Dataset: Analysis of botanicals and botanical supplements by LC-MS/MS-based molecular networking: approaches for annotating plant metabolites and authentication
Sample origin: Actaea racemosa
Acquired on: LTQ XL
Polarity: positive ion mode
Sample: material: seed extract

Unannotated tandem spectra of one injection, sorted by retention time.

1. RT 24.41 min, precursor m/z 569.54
176.99 (12), 198.88 (8), 221.17 (16), 243.18 (22), 265.25 (10), 287.24 (31), 309.08 (9), 353.22 (8), 371.21 (7), 415.37 (54), 440.85 (7), 443.01 (11), 481.38 (12), 500.72 (29), 509.50 (21), 525.59 (16), 551.57 (32), 569.48 (100)

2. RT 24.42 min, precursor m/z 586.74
221.16 (12), 243.18 (7), 287.50 (7), 309.40 (6), 331.10 (9), 401.39 (4), 408.58 (4), 415.56 (18), 435.37 (4), 441.66 (4), 528.49 (5), 529.62 (8), 541.45 (8), 556.87 (4), 557.82 (5), 563.86 (10), 568.53 (12), 569.60 (100)

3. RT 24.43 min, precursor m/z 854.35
759.78 (26), 775.30 (18), 783.03 (28), 790.45 (16), 819.92 (24), 822.94 (35), 825.08 (19), 826.89 (18), 827.80 (27), 831.23 (28), 832.75 (36), 835.08 (21), 839.53 (18), 840.44 (100), 842.88 (23), 844.72 (30), 845.93 (24), 846.80 (32)

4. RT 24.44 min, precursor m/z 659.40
384.17 (2), 397.57 (2), 398.85 (2), 417.55 (1), 522.87 (3), 579.35 (3), 590.85 (10), 591.77 (100), 601.12 (2), 613.78 (14), 623.48 (2), 640.86 (1), 641.62 (2), 644.97 (5), 647.58 (4), 649.49 (9), 659.72 (8)

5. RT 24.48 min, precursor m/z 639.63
199.05 (4), 243.05 (6), 257.16 (4), 271.37 (13), 287.27 (12), 303.23 (4), 315.26 (5), 375.30 (28), 376.46 (5), 391.33 (12), 419.43 (6), 513.47 (25), 514.55 (7), 553.47 (88), 554.47 (25), 567.59 (15), 568.77 (5), 639.55 (100)

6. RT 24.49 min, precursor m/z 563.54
281.32 (12), 282.32 (4), 395.98 (2), 419.44 (2), 427.02 (2), 445.09 (3), 452.25 (3), 468.14 (2), 503.59 (10), 519.45 (4), 526.02 (2), 534.80 (2), 538.26 (2), 541.75 (2), 545.53 (17), 548.81 (2), 552.97 (3), 563.61 (100)

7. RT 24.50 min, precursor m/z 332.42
116.92 (2), 118.88 (29), 212.33 (38), 214.33 (8), 217.01 (2), 240.29 (100), 241.39 (2)

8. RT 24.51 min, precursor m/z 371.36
133.11 (5), 177.10 (9), 221.08 (3), 234.83 (4), 255.02 (12), 258.14 (3), 265.32 (3), 270.06 (2), 283.16 (4), 284.04 (13), 303.46 (6), 313.24 (14), 315.40 (2), 326.53 (3), 341.35 (6), 353.30 (3), 354.89 (8), 371.51 (100)

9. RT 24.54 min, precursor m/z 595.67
199.08 (4), 227.13 (6), 243.13 (13), 257.18 (5), 271.29 (10), 287.24 (12), 303.11 (7), 315.36 (9), 331.33 (29), 347.33 (13), 375.13 (7), 469.47 (38), 470.53 (7), 509.49 (62), 510.43 (17), 523.46 (18), 524.69 (6), 595.65 (100)

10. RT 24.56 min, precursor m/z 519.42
216.87 (4), 343.22 (3), 382.96 (13), 390.97 (19), 392.78 (95), 400.82 (11), 402.98 (34), 419.60 (3), 428.85 (3), 446.50 (2), 450.92 (46), 459.35 (2), 461.38 (16), 462.45 (2), 490.32 (6), 500.90 (4), 501.60 (12), 519.56 (100)

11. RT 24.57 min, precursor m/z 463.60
186.00 (9), 199.07 (17), 215.15 (15), 243.16 (10), 337.28 (100), 338.33 (8), 345.24 (14), 377.43 (25), 389.78 (6), 391.26 (8), 392.14 (5), 394.79 (6), 400.51 (13), 405.45 (25), 445.62 (8), 455.13 (10), 457.88 (7), 463.52 (36)

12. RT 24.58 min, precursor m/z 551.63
199.01 (9), 243.21 (4), 271.16 (11), 287.32 (13), 298.37 (16), 299.39 (5), 303.29 (10), 315.36 (3), 331.22 (6), 423.11 (3), 425.43 (37), 426.48 (5), 465.43 (26), 466.38 (11), 479.44 (15), 491.50 (12), 523.78 (3), 551.66 (100)

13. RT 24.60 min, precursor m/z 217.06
80.66 (100), 90.79 (17), 148.91 (19), 158.95 (9), 199.19 (1), 217.18 (5)

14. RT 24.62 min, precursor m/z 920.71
756.74 (21), 768.73 (22), 792.83 (21), 794.76 (30), 819.84 (36), 852.90 (29), 861.75 (42), 876.30 (21), 890.80 (73), 891.47 (52), 897.77 (100), 899.30 (34), 901.17 (67), 903.49 (22), 905.92 (60), 907.02 (82), 908.11 (21), 908.91 (61)

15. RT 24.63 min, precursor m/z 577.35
217.00 (3), 226.84 (1), 392.95 (4), 405.43 (4), 440.94 (6), 448.81 (5), 450.84 (17), 458.94 (1), 460.93 (4), 479.78 (2), 503.73 (2), 508.85 (39), 509.99 (2), 517.72 (2), 519.55 (5), 541.47 (3), 559.14 (1), 577.56 (100)

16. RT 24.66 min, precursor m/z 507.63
155.03 (10), 171.05 (6), 183.12 (4), 199.12 (5), 217.33 (4), 227.16 (5), 243.25 (36), 259.27 (12), 287.17 (5), 381.31 (100), 382.39 (17), 421.37 (37), 422.52 (8), 435.41 (22), 436.39 (4), 449.44 (5), 464.35 (5), 507.50 (93)

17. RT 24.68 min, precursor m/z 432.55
163.20 (19), 168.95 (5), 198.85 (9), 260.14 (6), 305.18 (8), 307.16 (34), 312.56 (13), 316.63 (8), 321.21 (6), 332.92 (21), 345.43 (19), 363.00 (7), 363.90 (15), 374.97 (39), 389.44 (33), 414.43 (25), 415.43 (6), 432.47 (100)

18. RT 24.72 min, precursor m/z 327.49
149.16 (2), 177.16 (1), 182.97 (2), 198.89 (1), 200.85 (2), 206.87 (14), 208.82 (100), 210.97 (36), 221.06 (2), 253.29 (1), 254.31 (7), 258.77 (71), 267.00 (3), 269.34 (3), 272.15 (2), 283.95 (1), 296.68 (7), 327.18 (3)

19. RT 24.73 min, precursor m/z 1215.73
846.87 (7), 881.96 (8), 893.64 (24), 899.66 (16), 917.58 (7), 1021.46 (15), 1078.91 (19), 1089.37 (17), 1091.33 (32), 1099.09 (10), 1112.07 (66), 1129.31 (18), 1130.56 (18), 1147.39 (26), 1186.13 (100), 1192.89 (17), 1195.86 (69), 1216.10 (16)

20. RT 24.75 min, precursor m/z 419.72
141.89 (3), 155.08 (8), 171.00 (9), 203.13 (3), 293.17 (100), 294.25 (14), 319.33 (3), 333.39 (8), 334.30 (4), 347.22 (6), 348.50 (4), 356.23 (2), 359.08 (3), 360.25 (5), 361.45 (22), 362.32 (7), 401.36 (4), 419.44 (37)

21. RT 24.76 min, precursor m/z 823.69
513.51 (25), 537.81 (30), 623.53 (31), 705.62 (29), 707.32 (56), 742.03 (51), 755.43 (70), 764.68 (83), 765.59 (22), 777.23 (40), 777.92 (29), 785.04 (38), 790.49 (27), 791.85 (74), 794.23 (22), 803.78 (100), 811.75 (36), 823.79 (81)

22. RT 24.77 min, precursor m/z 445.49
208.89 (3), 211.10 (1), 266.94 (1), 309.14 (1), 318.91 (2), 324.75 (1), 326.74 (3), 353.46 (2), 368.33 (1), 369.93 (1), 371.93 (12), 376.94 (12), 384.82 (1), 387.08 (3), 389.73 (1), 401.57 (2), 427.62 (1), 445.52 (100)

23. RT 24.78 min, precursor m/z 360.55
114.90 (1), 116.96 (4), 118.93 (45), 136.10 (3), 234.95 (2), 240.36 (100), 242.37 (17), 243.15 (3), 268.45 (69), 269.62 (2), 291.61 (2), 303.25 (2), 318.35 (1), 324.68 (3), 342.52 (2), 343.41 (2)

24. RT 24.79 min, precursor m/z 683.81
243.24 (5), 271.29 (4), 287.25 (4), 315.45 (2), 331.40 (5), 347.35 (2), 375.33 (2), 391.34 (3), 419.43 (17), 435.37 (8), 463.38 (7), 557.47 (16), 558.50 (4), 597.54 (48), 598.67 (15), 611.62 (5), 615.19 (2), 683.66 (100)

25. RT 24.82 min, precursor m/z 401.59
206.78 (4), 216.91 (22), 217.74 (2), 264.92 (12), 274.87 (11), 284.18 (2), 285.01 (6), 312.55 (2), 332.85 (34), 341.29 (2), 343.22 (23), 347.56 (2), 354.23 (3), 357.43 (3), 364.49 (2), 366.63 (2), 383.44 (3), 401.51 (100)

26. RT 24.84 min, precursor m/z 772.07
419.40 (7), 420.61 (3), 435.39 (3), 463.62 (3), 479.24 (4), 507.41 (7), 508.53 (4), 523.35 (3), 645.67 (5), 646.77 (4), 685.60 (54), 686.69 (23), 699.62 (5), 703.87 (6), 714.49 (3), 742.91 (3), 752.17 (8), 771.71 (100)

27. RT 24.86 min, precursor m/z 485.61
146.99 (11), 291.58 (10), 317.08 (12), 357.30 (19), 359.08 (23), 371.72 (61), 381.99 (10), 399.50 (10), 401.88 (9), 413.29 (15), 417.17 (100), 418.05 (46), 428.30 (11), 439.93 (18), 442.75 (92), 444.12 (58), 444.88 (20), 467.49 (26)

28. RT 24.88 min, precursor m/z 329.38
96.76 (5), 116.96 (15), 161.15 (3), 171.09 (2), 200.98 (7), 203.15 (6), 203.96 (4), 208.82 (71), 210.84 (63), 225.24 (11), 243.19 (15), 247.28 (4), 260.96 (63), 268.41 (100), 271.16 (26), 287.85 (6), 311.28 (7), 329.23 (13)

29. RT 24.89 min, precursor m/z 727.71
243.14 (4), 271.16 (4), 287.17 (4), 375.44 (9), 435.60 (6), 463.53 (12), 464.42 (5), 479.37 (8), 601.41 (12), 641.59 (66), 642.63 (26), 655.57 (5), 667.49 (13), 685.51 (3), 687.95 (3), 707.90 (5), 709.18 (3), 727.70 (100)

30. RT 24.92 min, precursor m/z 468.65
216.98 (12), 226.78 (8), 232.96 (3), 234.88 (9), 333.05 (2), 343.01 (41), 352.91 (4), 367.28 (2), 400.98 (100), 405.03 (3), 407.28 (2), 408.51 (3), 410.79 (6), 424.52 (4), 433.48 (2), 440.33 (5), 449.40 (2), 450.59 (2)

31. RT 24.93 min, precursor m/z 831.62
463.54 (21), 568.16 (18), 695.25 (19), 732.74 (18), 755.78 (23), 763.70 (43), 771.44 (57), 772.27 (77), 773.43 (100), 777.26 (23), 788.02 (18), 797.10 (44), 802.46 (68), 808.86 (77), 812.51 (18), 819.46 (57), 828.14 (35), 831.76 (80)

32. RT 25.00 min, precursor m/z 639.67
243.32 (4), 257.12 (3), 271.34 (8), 283.49 (3), 287.19 (7), 375.35 (18), 376.36 (3), 391.37 (9), 392.35 (3), 419.56 (5), 420.38 (2), 513.47 (27), 514.42 (7), 553.54 (81), 554.48 (17), 567.56 (9), 608.88 (4), 639.61 (100)

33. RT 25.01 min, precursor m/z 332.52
116.91 (3), 118.99 (27), 136.06 (1), 212.21 (37), 214.35 (9), 216.99 (7), 240.26 (100), 241.27 (6)

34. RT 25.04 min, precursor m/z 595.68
199.16 (3), 243.28 (5), 259.18 (2), 271.19 (4), 273.09 (2), 287.18 (2), 315.34 (5), 331.38 (17), 347.28 (5), 375.40 (5), 460.13 (2), 469.43 (26), 470.37 (8), 509.42 (63), 510.53 (21), 523.46 (7), 549.66 (3), 595.62 (100)

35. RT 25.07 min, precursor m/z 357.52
131.05 (7), 203.29 (3), 225.36 (4), 231.29 (18), 241.06 (15), 249.98 (3), 268.89 (5), 283.34 (4), 286.99 (18), 288.94 (5), 295.45 (10), 311.32 (3), 317.22 (26), 321.37 (6), 325.45 (9), 339.19 (33), 340.44 (10), 357.36 (100)

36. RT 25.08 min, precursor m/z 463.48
155.01 (2), 170.93 (2), 186.06 (2), 199.03 (18), 215.17 (10), 217.05 (2), 227.05 (2), 243.17 (5), 333.20 (2), 337.29 (100), 338.35 (11), 377.35 (33), 378.26 (3), 391.31 (2), 392.36 (1), 394.88 (15), 405.34 (2), 463.50 (24)

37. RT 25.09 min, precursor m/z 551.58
198.86 (16), 214.18 (4), 243.19 (8), 271.29 (9), 287.16 (22), 298.37 (100), 299.35 (18), 303.16 (10), 331.44 (6), 425.34 (78), 426.46 (16), 465.32 (99), 466.42 (20), 479.41 (10), 509.81 (10), 515.35 (4), 533.69 (6), 551.65 (91)

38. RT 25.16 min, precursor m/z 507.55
155.04 (6), 170.97 (7), 183.09 (3), 199.24 (7), 243.19 (22), 259.24 (3), 287.31 (7), 381.18 (100), 382.42 (12), 391.03 (14), 421.31 (74), 422.50 (16), 435.46 (9), 438.86 (12), 449.18 (6), 471.02 (3), 489.20 (3), 507.59 (60)

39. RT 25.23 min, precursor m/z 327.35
198.90 (4), 200.86 (4), 206.83 (20), 208.87 (100), 210.98 (20), 212.07 (2), 213.40 (2), 253.22 (3), 256.74 (1), 258.76 (41), 285.75 (7), 291.09 (3), 299.25 (2), 309.15 (3), 327.49 (3)

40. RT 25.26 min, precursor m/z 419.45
155.04 (6), 171.14 (9), 199.19 (2), 262.77 (1), 279.28 (1), 293.22 (100), 294.24 (6), 331.28 (3), 333.37 (17), 334.36 (2), 350.89 (3), 357.32 (1), 361.33 (4), 374.77 (1), 376.48 (2), 383.40 (2), 401.52 (12), 419.52 (9)

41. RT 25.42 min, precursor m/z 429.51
185.98 (1), 197.02 (2), 215.15 (1), 227.07 (3), 228.13 (2), 261.30 (9), 272.03 (2), 302.91 (1), 304.09 (1), 312.86 (14), 317.01 (3), 341.17 (5), 360.90 (3), 371.28 (19), 372.60 (3), 383.62 (6), 411.46 (4), 429.55 (100)

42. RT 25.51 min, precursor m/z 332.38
118.97 (23), 136.06 (2), 206.88 (1), 212.24 (26), 214.25 (6), 216.92 (8), 240.26 (100), 287.31 (3)

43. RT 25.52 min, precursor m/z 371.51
208.99 (2), 254.81 (6), 259.00 (6), 283.93 (4), 286.19 (3), 302.99 (5), 311.63 (6), 313.98 (9), 326.54 (9), 327.62 (3), 329.27 (3), 330.72 (6), 341.30 (7), 342.26 (2), 351.01 (6), 353.50 (17), 354.95 (11), 371.43 (100)

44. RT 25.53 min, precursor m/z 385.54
217.14 (14), 225.05 (3), 256.86 (21), 258.81 (33), 264.84 (3), 266.70 (9), 268.97 (5), 273.19 (6), 285.27 (2), 311.12 (8), 317.14 (24), 322.59 (3), 324.86 (11), 325.47 (2), 327.08 (3), 339.06 (6), 355.56 (2), 385.47 (100)

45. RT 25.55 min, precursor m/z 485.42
275.18 (8), 357.34 (15), 359.09 (19), 368.98 (17), 385.39 (28), 397.17 (8), 416.95 (22), 422.54 (24), 425.58 (15), 441.45 (18), 442.63 (20), 444.01 (100), 447.71 (23), 457.43 (13), 461.86 (12), 467.85 (43), 468.69 (8), 485.64 (47)

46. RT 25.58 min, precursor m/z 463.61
186.07 (4), 199.18 (16), 215.11 (13), 337.27 (100), 338.41 (14), 347.11 (3), 377.41 (50), 378.35 (17), 391.39 (5), 400.61 (3), 405.32 (8), 425.57 (8), 427.35 (4), 433.54 (6), 435.26 (6), 445.56 (4), 463.36 (41), 463.99 (3)

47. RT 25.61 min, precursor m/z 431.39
196.82 (7), 198.98 (18), 227.03 (21), 254.75 (7), 294.97 (18), 295.92 (4), 305.03 (2), 306.89 (3), 312.81 (2), 314.77 (32), 331.52 (3), 359.39 (6), 361.14 (4), 362.94 (100), 371.34 (24), 372.83 (23), 413.47 (12), 431.57 (86)

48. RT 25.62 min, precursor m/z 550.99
170.79 (2), 199.12 (6), 271.37 (4), 287.32 (13), 298.37 (100), 299.42 (19), 303.14 (4), 331.23 (4), 425.40 (23), 451.43 (3), 465.49 (46), 483.22 (2), 491.54 (3), 492.56 (2), 509.21 (3), 532.59 (2), 533.61 (3), 550.81 (54)

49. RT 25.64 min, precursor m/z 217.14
80.68 (100), 90.84 (14), 121.31 (1), 148.83 (16), 158.86 (6), 173.04 (1), 174.81 (7), 176.00 (7), 199.37 (2), 217.00 (13)

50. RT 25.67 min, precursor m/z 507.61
171.07 (8), 199.13 (11), 243.19 (12), 259.32 (10), 287.24 (5), 381.41 (100), 382.37 (23), 391.15 (8), 421.32 (94), 422.37 (18), 435.47 (9), 436.55 (7), 439.03 (7), 449.64 (12), 471.47 (10), 478.10 (5), 490.13 (5), 507.53 (88)

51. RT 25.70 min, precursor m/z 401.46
138.14 (9), 216.89 (26), 225.04 (4), 264.99 (17), 274.95 (17), 284.81 (4), 288.82 (6), 289.46 (4), 300.35 (4), 331.14 (3), 332.96 (40), 343.23 (19), 357.59 (6), 360.87 (5), 365.32 (6), 380.26 (8), 383.51 (17), 401.50 (100)

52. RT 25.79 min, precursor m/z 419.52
142.05 (5), 155.17 (14), 171.00 (11), 199.17 (2), 223.27 (2), 292.09 (6), 293.25 (100), 294.26 (19), 333.30 (12), 347.30 (7), 359.03 (2), 361.30 (4), 373.68 (2), 377.52 (3), 389.96 (2), 400.96 (4), 401.71 (2), 419.38 (8)

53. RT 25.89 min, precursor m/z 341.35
161.33 (7), 184.12 (8), 189.08 (7), 197.12 (16), 198.91 (15), 204.95 (19), 215.13 (27), 224.97 (100), 239.15 (14), 253.13 (7), 256.87 (55), 272.77 (24), 285.04 (8), 305.17 (8), 323.58 (15), 325.27 (30), 326.20 (18), 341.37 (12)

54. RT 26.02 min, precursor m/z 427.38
167.00 (29), 171.03 (7), 189.00 (15), 301.18 (70), 302.28 (1), 315.34 (100), 316.40 (3), 358.67 (2), 369.43 (1)

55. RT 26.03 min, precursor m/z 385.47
156.90 (6), 200.60 (4), 219.13 (5), 229.06 (8), 256.75 (49), 258.91 (41), 266.88 (8), 268.98 (10), 296.00 (10), 313.22 (6), 316.63 (3), 327.25 (6), 328.11 (9), 339.17 (10), 349.31 (18), 350.40 (3), 367.61 (10), 385.29 (100)

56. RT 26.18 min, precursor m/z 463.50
199.12 (17), 214.95 (8), 243.12 (5), 337.20 (100), 338.37 (17), 339.27 (6), 349.45 (3), 377.45 (37), 378.29 (9), 389.51 (4), 400.47 (6), 401.56 (6), 405.44 (4), 417.43 (3), 425.35 (5), 427.35 (7), 445.51 (3), 463.56 (30)

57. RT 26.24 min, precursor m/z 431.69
152.08 (4), 276.43 (2), 287.12 (8), 303.20 (5), 317.11 (5), 325.26 (3), 344.15 (3), 363.01 (7), 363.64 (2), 371.47 (4), 373.19 (5), 375.52 (4), 385.27 (3), 387.42 (12), 404.57 (6), 413.34 (10), 414.65 (6), 431.45 (100)

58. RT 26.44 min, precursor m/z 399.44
129.06 (13), 149.04 (4), 173.22 (8), 214.73 (4), 217.17 (75), 273.10 (25), 282.84 (6), 315.34 (3), 331.34 (9), 339.56 (7), 341.35 (8), 342.50 (7), 353.22 (6), 366.93 (4), 371.11 (26), 381.48 (25), 385.33 (12), 399.46 (100)

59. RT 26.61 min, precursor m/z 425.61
172.27 (8), 251.08 (6), 255.35 (6), 281.02 (14), 299.34 (19), 301.49 (14), 307.20 (14), 318.26 (11), 321.43 (5), 325.40 (8), 327.14 (28), 353.41 (5), 357.59 (21), 365.31 (100), 366.41 (22), 369.37 (7), 398.40 (4), 425.49 (53)

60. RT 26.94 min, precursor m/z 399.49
150.21 (19), 156.14 (36), 212.28 (16), 217.09 (10), 243.02 (26), 243.96 (7), 257.50 (7), 283.93 (9), 300.32 (38), 311.28 (6), 315.63 (18), 339.18 (19), 341.61 (26), 355.42 (12), 362.94 (9), 367.27 (5), 382.13 (44), 399.50 (100)

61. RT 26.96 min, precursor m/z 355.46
167.79 (6), 217.08 (5), 218.92 (5), 229.32 (13), 243.21 (5), 251.21 (5), 256.44 (6), 266.99 (100), 268.04 (45), 283.47 (10), 284.79 (11), 287.42 (27), 288.52 (14), 297.09 (21), 314.31 (42), 326.24 (13), 337.14 (14), 355.48 (14)

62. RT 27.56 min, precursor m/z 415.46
134.91 (7), 172.03 (100), 173.03 (8), 177.88 (2), 210.12 (1), 243.14 (10), 259.22 (2), 279.00 (2), 300.33 (33), 327.30 (4), 347.00 (2), 352.40 (2), 357.37 (3), 369.60 (1), 374.52 (1), 379.49 (4), 397.71 (3), 415.51 (63)

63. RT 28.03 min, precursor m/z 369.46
134.98 (6), 147.30 (7), 175.02 (12), 206.88 (26), 208.86 (25), 225.94 (9), 233.15 (13), 244.07 (19), 252.96 (11), 267.35 (3), 284.03 (26), 287.39 (5), 301.42 (9), 309.49 (3), 311.23 (100), 312.28 (8), 351.73 (8), 369.40 (20)

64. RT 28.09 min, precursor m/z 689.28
344.10 (5), 345.22 (7), 360.36 (7), 433.25 (9), 435.50 (7), 517.71 (5), 527.72 (12), 536.55 (14), 563.22 (21), 573.70 (12), 621.17 (7), 629.90 (10), 631.88 (11), 651.37 (7), 658.89 (23), 671.83 (30), 677.11 (100), 689.37 (64)

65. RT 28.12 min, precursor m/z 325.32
153.05 (3), 165.62 (2), 191.06 (3), 198.86 (2), 206.91 (92), 208.96 (100), 227.21 (3), 228.29 (4), 240.98 (5), 256.85 (83), 265.14 (5), 267.17 (4), 279.16 (5), 283.95 (12), 289.43 (5), 297.72 (4), 307.34 (28), 325.03 (13)

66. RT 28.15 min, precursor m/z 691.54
333.49 (3), 393.31 (6), 435.67 (2), 498.72 (12), 519.55 (3), 548.30 (4), 554.86 (8), 571.31 (4), 571.93 (2), 572.82 (2), 575.71 (2), 606.81 (6), 618.67 (2), 622.71 (14), 633.79 (3), 673.55 (13), 676.62 (13), 691.40 (100)

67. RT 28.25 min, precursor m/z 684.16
206.91 (2), 221.10 (1), 251.05 (5), 267.23 (4), 281.23 (2), 295.09 (3), 325.13 (11), 341.11 (71), 355.27 (20), 358.43 (4), 359.09 (2), 429.11 (100), 445.07 (2), 489.10 (1), 597.39 (4), 598.78 (1), 664.60 (2)

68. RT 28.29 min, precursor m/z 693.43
287.45 (5), 309.17 (3), 441.67 (3), 501.24 (11), 503.99 (6), 517.74 (3), 525.06 (6), 534.71 (3), 566.90 (4), 573.50 (9), 591.67 (3), 624.95 (3), 635.66 (22), 647.44 (6), 659.47 (4), 661.70 (4), 675.12 (3), 693.62 (100)

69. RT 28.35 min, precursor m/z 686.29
222.54 (4), 267.12 (6), 269.11 (4), 325.06 (11), 326.63 (4), 327.27 (5), 341.10 (40), 342.06 (24), 343.20 (67), 355.13 (11), 356.21 (6), 357.30 (20), 358.66 (4), 359.54 (3), 429.17 (53), 430.35 (58), 431.13 (100), 657.51 (3)

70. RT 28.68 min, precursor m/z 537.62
291.09 (13), 323.46 (7), 351.58 (5), 369.32 (100), 381.25 (7), 401.04 (24), 405.56 (12), 411.14 (29), 420.01 (13), 434.84 (7), 469.27 (26), 478.73 (9), 479.43 (15), 491.55 (28), 492.49 (14), 494.57 (22), 501.33 (32), 537.53 (15)

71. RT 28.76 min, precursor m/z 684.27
221.07 (5), 250.98 (5), 267.12 (9), 281.10 (6), 325.09 (14), 331.19 (3), 341.18 (69), 342.71 (2), 355.19 (34), 358.93 (3), 429.08 (100), 445.12 (3), 515.64 (2), 557.61 (4), 558.55 (2), 597.65 (11), 598.47 (8), 660.52 (2)

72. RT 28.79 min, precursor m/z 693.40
342.74 (1), 343.49 (1), 375.74 (1), 434.48 (1), 507.42 (2), 525.30 (1), 553.67 (1), 557.06 (3), 566.82 (1), 573.71 (11), 611.72 (1), 624.72 (4), 635.63 (6), 649.49 (2), 662.28 (2), 693.54 (100)

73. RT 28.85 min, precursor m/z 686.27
267.24 (6), 268.10 (4), 324.95 (4), 327.15 (15), 341.14 (48), 342.19 (19), 343.13 (45), 355.19 (27), 356.33 (26), 357.31 (17), 359.05 (9), 361.03 (5), 375.46 (4), 429.20 (52), 430.33 (42), 431.12 (100), 559.94 (4), 627.77 (4)

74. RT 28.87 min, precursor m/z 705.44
469.38 (12), 473.24 (38), 490.60 (13), 544.53 (12), 575.48 (18), 576.19 (14), 577.03 (27), 578.95 (81), 592.66 (22), 617.48 (32), 637.81 (71), 642.08 (44), 646.34 (27), 647.66 (100), 669.64 (40), 681.41 (33), 683.83 (11), 686.48 (12)
